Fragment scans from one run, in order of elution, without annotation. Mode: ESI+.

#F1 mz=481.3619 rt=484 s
strong (>30%): 481.361 479.328 479.277
medium (5-30%): 479.392 224.138 215.119 205.089 167.102 137.095 129.054

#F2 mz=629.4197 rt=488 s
strong (>30%): 629.424
medium (5-30%): 571.440 423.367 413.365 411.365 349.159 317.169 189.113 175.155 125.093

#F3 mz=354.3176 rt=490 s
strong (>30%): 354.314 331.301 324.323
medium (5-30%): 349.305 338.313 332.302 307.255 163.077 155.117 95.016

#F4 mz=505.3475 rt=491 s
strong (>30%): 505.350
medium (5-30%): 503.338
weak (<5%): 503.367 298.265 285.246 257.164 207.106 163.146 111.083 109.061

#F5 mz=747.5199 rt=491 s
strong (>30%): 747.529
medium (5-30%): 745.497 745.433 664.439 494.294 447.295 360.216 310.116 308.258 267.159

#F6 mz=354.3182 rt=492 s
strong (>30%): 354.318 331.298
medium (5-30%): 349.312 337.273 332.306 313.294 312.325 240.205 147.084 112.044

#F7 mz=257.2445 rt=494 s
strong (>30%): 257.248 229.216
medium (5-30%): 247.228 230.222 179.102 135.116 111.115
weak (<5%): 240.132 193.117 93.071

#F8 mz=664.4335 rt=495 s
strong (>30%): 662.475 661.477 333.327 305.118 291.195 261.190 231.165 179.104 140.062 95.049

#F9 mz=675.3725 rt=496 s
strong (>30%): 675.374
medium (5-30%): 673.463 672.471 555.418 298.196 225.092
weak (<5%): 367.204 299.229 267.200 264.269

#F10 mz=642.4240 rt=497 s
strong (>30%): 642.426 640.589 640.462 639.450 622.377 525.374 295.167 231.209 229.145 169.128

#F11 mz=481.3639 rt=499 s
strong (>30%): 481.367 479.352
medium (5-30%): 479.264 270.265 251.124 219.203 199.065 198.081 191.106 178.124

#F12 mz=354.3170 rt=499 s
strong (>30%): 354.315 331.306
medium (5-30%): 327.287 293.282 291.269 161.139 153.171 123.074 117.073 101.095

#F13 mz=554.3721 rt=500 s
strong (>30%): 554.373 177.109
medium (5-30%): 551.411 551.339 271.118 268.172 221.137 209.116 165.075 123.082

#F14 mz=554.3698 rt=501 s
strong (>30%): 554.368 551.374 545.366 417.222 343.234 321.246 133.085 120.095 99.075 89.062

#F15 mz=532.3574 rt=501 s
strong (>30%): 532.357
medium (5-30%): 529.421 471.328 259.121 234.172 177.113 135.117 107.083 89.057 85.100

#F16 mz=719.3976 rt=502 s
strong (>30%): 719.399
medium (5-30%): 717.495 599.445 389.251 117.088
weak (<5%): 618.452 487.334 419.238 191.047 113.069

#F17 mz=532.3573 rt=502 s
strong (>30%): 532.357 529.382 509.383 395.175 264.160 185.111 176.118 163.080 103.075
medium (5-30%): 223.152

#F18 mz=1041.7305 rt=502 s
strong (>30%): 1041.726
medium (5-30%): 1039.683 518.307 412.165
weak (<5%): 1037.760 986.623 685.462 429.343 345.197 236.138

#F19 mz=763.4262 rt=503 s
strong (>30%): 763.421
medium (5-30%): 761.518 761.486 644.475 437.382 331.189 215.148
weak (<5%): 544.420 380.195 277.176

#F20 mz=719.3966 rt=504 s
strong (>30%): 719.397
medium (5-30%): 717.517 716.487 687.540 599.441 429.287 295.219 175.132 123.082 117.090

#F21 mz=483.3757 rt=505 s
strong (>30%): 483.376
medium (5-30%): 481.369 480.376 211.128 209.123 179.106 175.110 153.053 118.084 99.044

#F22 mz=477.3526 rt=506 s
strong (>30%): 477.353
medium (5-30%): 475.420
weak (<5%): 475.241 474.348 415.323 355.305 175.128 164.112 135.116 85.064

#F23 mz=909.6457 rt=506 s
strong (>30%): 909.650
weak (<5%): 907.604 906.718 906.566 589.496 533.387 517.383 469.296 329.162 196.108

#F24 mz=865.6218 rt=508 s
strong (>30%): 865.623
medium (5-30%): 863.597 477.351 475.416 469.291 227.209
weak (<5%): 495.285 413.265 294.181 211.096

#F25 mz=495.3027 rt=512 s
strong (>30%): 495.299 493.388 492.374 475.245 399.285 233.180 191.105 125.062 119.046 97.059

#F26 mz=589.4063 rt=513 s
strong (>30%): 589.401
medium (5-30%): 587.399 571.430 533.412 333.166 299.253 273.183 263.199 231.116 223.095

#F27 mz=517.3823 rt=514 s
strong (>30%): 517.375 515.371 515.261 261.135 235.128
medium (5-30%): 514.423 371.257 147.083 111.074 95.086

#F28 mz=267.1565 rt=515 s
strong (>30%): 267.155
medium (5-30%): 249.155 225.113 205.068 149.132 141.087 113.059 80.945
weak (<5%): 224.101

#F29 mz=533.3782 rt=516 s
strong (>30%): 533.379
medium (5-30%): 531.385 531.358
weak (<5%): 531.320 361.238 299.302 280.264 242.162 233.173 95.088

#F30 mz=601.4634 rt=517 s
strong (>30%): 411.355 361.232 345.220 345.191 343.185 313.272 294.212 264.134 249.103 201.166

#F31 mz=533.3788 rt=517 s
strong (>30%): 533.377
medium (5-30%): 531.362 531.271 298.284 296.261 280.263 223.125 177.111 119.082 95.085

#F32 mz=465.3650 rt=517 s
strong (>30%): 465.369
medium (5-30%): 463.364 463.328 463.200 424.322 395.237 283.270 269.255 127.070 95.085

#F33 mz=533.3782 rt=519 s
strong (>30%): 533.378
medium (5-30%): 531.380 298.268
weak (<5%): 531.434 310.126 280.263 278.219 263.151 167.076 96.050

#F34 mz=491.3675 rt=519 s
strong (>30%): 491.374
medium (5-30%): 489.361 489.307 451.359 207.101 189.083 183.099 143.114 123.120 111.044

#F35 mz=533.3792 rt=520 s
strong (>30%): 533.377
medium (5-30%): 531.358 531.325 296.256 280.267 273.181 263.232
weak (<5%): 516.465 104.999 95.081

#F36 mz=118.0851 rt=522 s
strong (>30%): 118.087
medium (5-30%): 118.125 118.064

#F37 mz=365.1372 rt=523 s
strong (>30%): 365.136
medium (5-30%): 363.213 323.113 321.315 293.128 282.804 197.083 185.150 123.120 113.057

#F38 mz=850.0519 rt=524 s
strong (>30%): 850.043 808.006
medium (5-30%): 847.616 847.531 809.993 808.995 409.286 247.205 215.158 175.131

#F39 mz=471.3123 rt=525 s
strong (>30%): 471.310
weak (<5%): 469.405 469.346 432.405 340.171 284.257 269.245 237.148 226.085 192.072

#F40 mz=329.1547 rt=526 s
strong (>30%): 311.174 289.143 283.165 282.253 276.279 149.057 141.088 129.050 123.040 101.056

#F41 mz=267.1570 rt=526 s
strong (>30%): 267.155
medium (5-30%): 265.188 221.116 179.110 177.161 123.079

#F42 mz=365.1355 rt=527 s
strong (>30%): 365.135
medium (5-30%): 363.213 284.300 251.118 243.093 225.069 173.150 155.140 137.092 81.070

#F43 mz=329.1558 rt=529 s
strong (>30%): 329.157
medium (5-30%): 327.374 327.172 311.297 285.173 269.249 255.120 171.118 137.063 123.082

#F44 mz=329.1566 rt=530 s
strong (>30%): 329.159
medium (5-30%): 327.337 327.266 286.277 277.256 258.257 197.115 196.111 174.992 97.102

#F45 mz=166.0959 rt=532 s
strong (>30%): 166.099
medium (5-30%): 125.083 124.090
weak (<5%): 125.894

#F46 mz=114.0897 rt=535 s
strong (>30%): 114.089
medium (5-30%): 86.059

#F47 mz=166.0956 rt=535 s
strong (>30%): 166.097
medium (5-30%): 124.085

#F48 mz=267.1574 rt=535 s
strong (>30%): 267.155
medium (5-30%): 251.161 249.146 231.965 193.168 179.061 177.106 125.131 125.062

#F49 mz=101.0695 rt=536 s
strong (>30%): 101.069
medium (5-30%): 100.110 100.075

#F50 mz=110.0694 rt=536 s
strong (>30%): 110.070 109.077
medium (5-30%): 110.194 109.101

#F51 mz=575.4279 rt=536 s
strong (>30%): 575.423 319.189
medium (5-30%): 573.424 572.450 329.148 319.216 225.119 223.139 217.070 87.048

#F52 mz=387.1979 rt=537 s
strong (>30%): 387.201 385.279 385.253 385.184 367.349 97.064
medium (5-30%): 370.912 346.977 299.059 255.126

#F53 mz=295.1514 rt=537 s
strong (>30%): 295.147
medium (5-30%): 293.153 252.131 247.133 237.106 231.210 211.095 173.126 148.113 85.059

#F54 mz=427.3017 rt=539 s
strong (>30%): 427.307 425.217
medium (5-30%): 393.248 379.306 223.196 209.083 197.078 169.082 161.124 126.097

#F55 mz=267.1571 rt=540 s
strong (>30%): 267.154 121.067
medium (5-30%): 265.099 209.082 203.043 93.067
weak (<5%): 231.203

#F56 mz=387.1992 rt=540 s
strong (>30%): 387.198
medium (5-30%): 385.290 385.250 369.245 349.194 331.143 297.275 295.201 177.085 97.060

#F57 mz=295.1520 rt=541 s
strong (>30%): 293.199 293.165 277.178 209.116 179.068 151.163 95.090
medium (5-30%): 181.134 163.110

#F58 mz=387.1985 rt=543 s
strong (>30%): 387.199
medium (5-30%): 385.296 385.176 368.386 329.122 297.085 285.092 161.094 157.084 136.123

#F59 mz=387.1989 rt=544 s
strong (>30%): 387.194
medium (5-30%): 385.349 385.257 372.250 311.108 297.082 290.233 237.073 141.093 123.084

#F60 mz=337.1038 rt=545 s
strong (>30%): 337.104
medium (5-30%): 335.190 321.314 256.261 192.184 181.076 122.101 121.099
weak (<5%): 311.088 220.098

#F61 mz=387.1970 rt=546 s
strong (>30%): 387.197 385.260
medium (5-30%): 385.297 385.182 367.281 351.217 341.188 311.145 169.086 157.082

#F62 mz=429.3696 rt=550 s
strong (>30%): 429.367 191.104 165.091 124.090
medium (5-30%): 277.192 205.120 183.142 177.100 163.109 151.146

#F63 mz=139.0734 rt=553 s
strong (>30%): 139.074
medium (5-30%): 125.061

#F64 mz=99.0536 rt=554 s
strong (>30%): 99.055
weak (<5%): 98.072

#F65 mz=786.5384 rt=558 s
strong (>30%): 664.455 663.453 124.086
medium (5-30%): 786.532 607.391 551.320 496.265 495.264 439.198 327.085

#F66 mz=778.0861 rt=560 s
strong (>30%): 693.990
medium (5-30%): 736.047 694.992 664.464 663.454 561.970 439.201 383.135 297.938 117.088

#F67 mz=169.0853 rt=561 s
strong (>30%): 169.088 109.063
medium (5-30%): 141.087

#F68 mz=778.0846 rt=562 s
strong (>30%): 778.089 693.996 663.445
medium (5-30%): 736.053 736.029 343.220 255.228 227.197 175.130 114.091

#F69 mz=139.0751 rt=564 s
strong (>30%): 139.073 138.090
medium (5-30%): 139.107 139.049

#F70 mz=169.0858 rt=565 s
strong (>30%): 169.084
medium (5-30%): 152.124 123.070 109.067

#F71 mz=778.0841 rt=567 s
strong (>30%): 778.088 736.041 693.991 175.131
medium (5-30%): 663.444 561.978 269.240 245.935 233.174 115.079

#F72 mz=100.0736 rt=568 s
strong (>30%): 100.076
medium (5-30%): 100.505 100.109 100.059

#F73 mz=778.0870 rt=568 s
strong (>30%): 778.090 736.033 693.989 175.133
medium (5-30%): 695.007 501.946 347.994 242.275 123.077 101.025

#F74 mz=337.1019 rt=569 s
strong (>30%): 220.141 207.169 195.132 193.080 177.160 137.097 124.091 123.079 109.099 95.088

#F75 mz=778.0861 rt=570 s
strong (>30%): 778.092 736.040 694.999 693.993 269.244
medium (5-30%): 737.028 561.970 455.355 445.287 87.046

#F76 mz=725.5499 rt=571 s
strong (>30%): 725.554
medium (5-30%): 664.465 663.457 496.273 327.085 194.131 157.120
weak (<5%): 323.245 312.292 298.294

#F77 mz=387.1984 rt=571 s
strong (>30%): 387.193 121.103
medium (5-30%): 385.294 385.250 327.007 228.097 211.152 177.163 165.088 162.135

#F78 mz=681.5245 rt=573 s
strong (>30%): 681.530
medium (5-30%): 233.172
weak (<5%): 601.461 349.252 281.252 265.100 221.099 192.070 175.125 155.101

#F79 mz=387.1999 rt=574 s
strong (>30%): 387.196
medium (5-30%): 385.253 385.184 353.236 297.100 242.135 227.090 165.044 155.067 97.070

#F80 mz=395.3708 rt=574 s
strong (>30%): 395.373 265.105
medium (5-30%): 359.253 276.291 227.173 211.134 179.108 174.139 124.089 93.069

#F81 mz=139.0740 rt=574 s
strong (>30%): 139.075
medium (5-30%): 121.103 97.074

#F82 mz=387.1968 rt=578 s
strong (>30%): 387.193
medium (5-30%): 385.266 385.135 339.358 287.151 181.084 169.082 131.079 125.016 124.089

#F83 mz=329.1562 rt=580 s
strong (>30%): 329.155
medium (5-30%): 311.184 293.207 271.160 244.210 223.129 181.085 172.125 157.084 124.113

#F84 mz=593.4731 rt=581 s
strong (>30%): 593.475
medium (5-30%): 591.585 591.455 311.142 310.308 285.173 139.111
weak (<5%): 243.208 109.097 80.946

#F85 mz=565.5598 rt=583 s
strong (>30%): 565.567 310.313 309.327 299.310 282.280 281.295
medium (5-30%): 563.402 311.305 264.262 125.094

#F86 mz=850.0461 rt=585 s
strong (>30%): 850.048 808.004
medium (5-30%): 809.001 695.976 675.981 383.954 328.979 175.131
weak (<5%): 655.979 173.149

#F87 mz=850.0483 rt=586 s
strong (>30%): 850.049 807.999
medium (5-30%): 847.682 809.000 675.982 563.968 339.937 299.063 247.931 173.153

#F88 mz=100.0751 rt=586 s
strong (>30%): 100.074
medium (5-30%): 100.116

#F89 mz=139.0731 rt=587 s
strong (>30%): 96.084

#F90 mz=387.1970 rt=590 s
strong (>30%): 387.196
medium (5-30%): 385.273 385.233 385.197 368.183 351.255 341.190 263.062 247.093 175.145

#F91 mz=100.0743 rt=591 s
strong (>30%): 100.112 100.074 99.054
medium (5-30%): 100.046

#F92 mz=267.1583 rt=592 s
strong (>30%): 267.155
medium (5-30%): 249.213 249.147 231.133 226.090 197.062 193.078 183.136 121.107
weak (<5%): 224.113

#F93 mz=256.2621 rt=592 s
strong (>30%): 256.260
medium (5-30%): 239.166 239.130 237.186 181.093 127.070 123.112 111.077 109.064 101.060

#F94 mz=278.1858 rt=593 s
strong (>30%): 278.187
medium (5-30%): 261.114 241.188 233.147 233.123 221.155 221.120 218.106 217.117 150.094

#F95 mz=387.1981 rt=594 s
strong (>30%): 387.200 385.190
medium (5-30%): 385.288 385.247 271.127 195.099 183.061 132.100 126.065 123.038

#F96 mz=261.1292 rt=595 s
strong (>30%): 245.164 244.168 213.014 202.109 189.090 174.091 155.058 144.982 97.075
medium (5-30%): 179.109

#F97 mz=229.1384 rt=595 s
strong (>30%): 211.116 201.969 184.886 158.967 90.974

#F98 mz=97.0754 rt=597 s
strong (>30%): 97.074
medium (5-30%): 97.027

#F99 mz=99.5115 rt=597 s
strong (>30%): 98.006 88.004 86.999 78.998
medium (5-30%): 92.948 90.945 87.904 87.071 81.935

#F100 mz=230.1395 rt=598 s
strong (>30%): 230.142
medium (5-30%): 198.900 149.949
weak (<5%): 224.937 224.901 210.934 186.963 156.880 149.079 147.953

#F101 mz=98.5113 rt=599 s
strong (>30%): 97.007 90.949 87.003 77.996
medium (5-30%): 88.948

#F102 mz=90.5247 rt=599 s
strong (>30%): 88.505 88.005 87.581 87.002
medium (5-30%): 87.497

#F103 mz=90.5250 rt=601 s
strong (>30%): 88.022 87.002

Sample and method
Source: Homo sapiens
Mass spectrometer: maXis
Preparation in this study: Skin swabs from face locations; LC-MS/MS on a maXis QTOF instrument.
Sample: time: day 1, 0 hours after first use; material: facial skin swab; treatment: Colgate facial cleanser
Dataset: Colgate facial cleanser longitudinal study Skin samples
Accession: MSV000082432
